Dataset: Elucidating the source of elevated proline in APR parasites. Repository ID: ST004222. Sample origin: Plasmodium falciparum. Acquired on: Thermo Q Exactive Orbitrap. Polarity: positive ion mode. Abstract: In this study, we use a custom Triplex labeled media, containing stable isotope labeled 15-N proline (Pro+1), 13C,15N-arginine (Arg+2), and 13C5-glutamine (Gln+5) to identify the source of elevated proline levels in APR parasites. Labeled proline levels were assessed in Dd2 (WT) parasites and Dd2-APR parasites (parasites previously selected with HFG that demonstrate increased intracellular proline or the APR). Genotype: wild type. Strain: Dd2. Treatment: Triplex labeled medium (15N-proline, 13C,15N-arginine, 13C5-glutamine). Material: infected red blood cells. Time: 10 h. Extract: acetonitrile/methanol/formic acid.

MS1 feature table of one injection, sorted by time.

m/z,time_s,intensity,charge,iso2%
500.181,110,2.9e5,-,-
325.119,110,2.9e5,-,-
542.251,110,2.8e5,-,-
373.296,110,2.3e5,-,-
176.106,110,2.1e5,-,-
192.139,110,1.1e6,-,-
241.144,110,4.7e5,-,-
593.599,111,8.8e5,1,-
201.113,111,4.2e5,-,-
333.300,111,3.9e5,-,-
151.097,111,3.0e5,-,-
347.316,111,2.1e5,-,-
284.295,111,5.4e5,-,-
212.201,111,4.3e5,-,-
563.552,111,3.3e5,1,-
350.327,111,2.5e5,-,-
191.165,111,2.0e5,-,-
249.206,111,2.0e5,-,-
595.256,111,1.9e5,-,-
395.365,111,1.8e5,-,-
216.124,111,1.8e5,-,-
376.319,111,1.7e5,-,-
149.060,112,2.8e5,-,-
477.154,112,2.0e5,-,-
369.080,112,1.8e5,-,-
318.087,112,1.3e6,1,-
587.550,112,4.1e5,1,-
579.584,112,3.6e5,-,-
211.097,112,2.8e5,-,-
374.305,112,2.3e5,-,-
202.108,112,1.9e5,-,-
319.285,112,6.3e5,-,-
559.518,112,5.2e5,-,-
256.264,112,4.2e5,-,-
312.327,112,9.6e5,1,-
122.097,112,3.1e5,-,-
414.322,112,2.5e5,-,-
282.280,113,1.2e6,-,-
551.552,113,1.0e6,1,-
523.521,113,7.2e5,1,-
187.097,113,4.0e5,-,-
195.123,113,4.0e5,-,-
394.354,113,3.7e5,-,-
599.252,113,3.3e5,-,-
281.296,113,2.7e5,-,-
408.369,113,2.1e5,-,-
631.278,113,1.1e6,1,-
577.448,113,9.3e5,2,-
635.490,113,7.3e5,2,-
172.170,113,6.0e5,-,-
693.532,113,4.6e5,2,-
627.246,113,4.3e5,-,-
722.553,113,4.0e5,2,-
377.327,113,3.5e5,-,-
371.125,113,3.3e5,-,-
400.306,113,3.1e5,-,-
164.107,113,2.5e5,-,-
579.547,113,2.4e5,-,-
375.156,113,1.1e6,1,-
548.427,113,8.0e5,2,-
368.317,113,7.4e5,1,-
664.511,113,7.2e5,2,-
366.301,113,7.2e5,-,-
613.267,113,6.5e5,1,-
481.474,113,5.7e5,1,-
494.193,113,5.4e5,1,-
329.150,113,5.0e5,-,-
166.087,113,4.8e5,-,-
490.386,113,4.3e5,2,-
453.442,113,4.2e5,-,-
181.123,113,4.1e5,-,-
482.229,113,4.0e5,-,-
250.178,113,3.8e5,-,-
331.130,113,3.7e5,-,-
237.149,113,3.7e5,-,-
581.241,113,3.5e5,-,-
431.207,113,3.4e5,-,-
225.113,113,3.4e5,-,-
496.422,113,2.9e5,-,-
453.370,113,2.7e5,-,-
207.102,113,2.7e5,-,-
480.177,113,2.7e5,-,-
496.210,113,2.7e5,-,-
377.135,113,2.6e5,-,-
254.248,113,2.6e5,-,-
265.180,113,2.4e5,-,-
207.175,113,2.4e5,-,-
335.295,113,2.3e5,-,-
458.349,113,2.3e5,-,-
295.155,113,2.2e5,-,-
220.083,113,2.0e5,-,-
350.306,113,1.4e6,1,-
348.290,113,1.2e6,1,-
370.332,113,1.1e6,1,-
606.470,113,9.5e5,2,-
121.101,113,9.4e5,-,-
361.140,113,9.1e5,-,-
209.154,113,7.4e5,-,-
519.407,113,6.2e5,2,-
437.375,113,6.0e5,-,-
